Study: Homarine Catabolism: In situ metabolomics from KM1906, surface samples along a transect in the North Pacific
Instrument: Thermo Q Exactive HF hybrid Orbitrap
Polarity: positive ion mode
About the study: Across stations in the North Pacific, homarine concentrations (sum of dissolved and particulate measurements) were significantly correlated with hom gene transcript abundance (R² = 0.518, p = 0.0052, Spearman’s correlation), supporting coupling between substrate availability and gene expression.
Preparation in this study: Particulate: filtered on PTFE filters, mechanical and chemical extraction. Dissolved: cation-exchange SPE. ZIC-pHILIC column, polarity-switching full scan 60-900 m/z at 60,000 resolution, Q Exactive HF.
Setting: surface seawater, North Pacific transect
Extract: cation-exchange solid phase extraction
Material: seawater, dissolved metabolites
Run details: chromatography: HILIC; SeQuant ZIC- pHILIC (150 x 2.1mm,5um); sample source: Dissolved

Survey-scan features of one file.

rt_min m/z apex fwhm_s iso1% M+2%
14.92 137.057 7.0e4 8 - -
14.92 127.073 5.7e4 25 - -
14.92 123.055 5.3e4 17 - -
14.92 86.097 3.3e4 18 - -
14.92 135.066 2.9e4 6 - -
14.92 106.065 2.8e4 23 - -
14.92 120.081 2.8e4 17 - -
14.92 138.066 2.2e4 57 - -
14.92 227.406 1.9e4 26 - -
14.92 150.091 1.6e4 67 - -
14.93 96.045 8.4e4 26 - -
14.93 120.056 7.1e4 13 - -
14.93 69.045 5.9e4 7 - -
14.93 77.039 4.0e4 29 - -
14.93 97.051 3.0e4 17 - -
14.93 107.061 2.9e4 16 - -
14.93 277.098 2.8e4 22 - -
14.93 70.041 2.7e4 21 - -
14.93 136.062 2.6e4 17 - -
14.93 73.040 2.4e4 22 - -
14.93 148.112 2.4e4 36 - -
14.95 72.045 1.7e4 52 - -
14.95 164.107 1.7e4 31 - -
14.95 128.082 1.5e4 21 - -
14.96 479.863 3.1e4 83 - -
14.96 144.081 3.0e4 19 - -
14.96 261.121 2.1e4 49 - -
14.96 213.077 1.9e4 22 - -
14.96 84.081 1.8e4 18 - -
14.96 108.056 1.7e4 27 - -
14.96 375.938 1.7e4 20 - -
14.98 101.079 2.5e4 28 - -
14.98 335.978 2.4e4 82 - -
14.98 122.060 2.1e4 51 - -
14.98 162.984 1.8e4 43 - -
14.98 369.134 1.7e4 62 - -
14.98 477.868 1.7e4 107 - -
14.98 656.844 1.6e4 16 - -
14.99 268.893 3.1e4 22 - -
14.99 298.902 1.9e4 23 - -
14.99 127.087 1.9e4 136 - -
14.99 261.143 1.8e4 35 - -
14.99 452.880 1.8e4 41 - -
14.99 182.027 1.7e4 53 - -
14.99 333.055 1.6e4 26 - -
14.99 211.169 1.6e4 9 - -
14.99 334.089 1.6e4 30 - -
15.01 108.045 1.9e4 31 - -
15.02 99.067 2.4e4 24 - -
15.02 200.968 2.1e4 84 - -
15.02 275.928 2.0e4 100 - -
15.02 227.396 2.0e4 89 - -
15.02 101.108 1.9e4 36 - -
15.02 109.076 1.8e4 79 - -
15.02 166.064 1.7e4 33 - -
15.02 242.907 1.6e4 61 - -
15.02 105.070 1.5e4 85 - -
15.02 209.153 1.5e4 84 - -
15.04 142.996 2.4e4 64 - -
15.04 169.086 2.3e4 30 - -
15.04 506.852 2.1e4 47 - -
15.04 378.862 2.0e4 47 - -
15.04 133.133 1.5e4 30 - -
15.06 105.043 4.5e4 75 - -
15.06 279.902 1.6e4 34 - -
15.06 107.967 1.6e4 73 - -
15.07 234.077 7.5e4 193 - -
15.07 60.058 4.7e4 40 - -
15.07 179.063 2.1e4 41 - -
15.07 382.130 2.1e4 26 - -
15.09 315.920 1.9e4 88 - -
15.09 255.116 1.8e4 14 - -
15.09 183.160 1.5e4 14 - -
15.10 89.108 6.8e4 187 - -
15.10 547.915 1.8e4 34 - -
15.10 175.053 1.7e4 48 - -
15.10 556.842 1.7e4 45 - -
15.10 211.061 1.6e4 9 - -
15.12 195.122 1.7e4 19 - -
15.12 202.180 1.6e4 27 - -
15.13 77.039 4.0e4 32 - -
15.13 139.988 2.9e4 84 - -
15.13 678.826 1.6e4 12 - -
15.15 212.935 1.6e4 7 - -
15.16 153.077 1.9e4 132 - -
15.16 124.041 1.7e4 16 - -
15.16 274.910 1.5e4 21 - -
15.18 338.870 2.1e4 40 - -
15.18 126.091 1.7e4 25 - -
15.18 353.055 1.6e4 26 - -
15.20 208.934 2.2e4 66 - -
15.20 88.087 1.6e4 27 - -
15.21 185.153 1.9e4 215 - -
15.21 294.972 1.7e4 67 - -
15.21 166.050 1.7e4 36 - -
15.23 478.865 5.7e4 184 - -
15.24 186.952 3.2e4 55 - -
15.24 416.861 1.7e4 42 - -
15.24 208.127 1.7e4 7 - -
15.24 280.899 1.5e4 37 - -
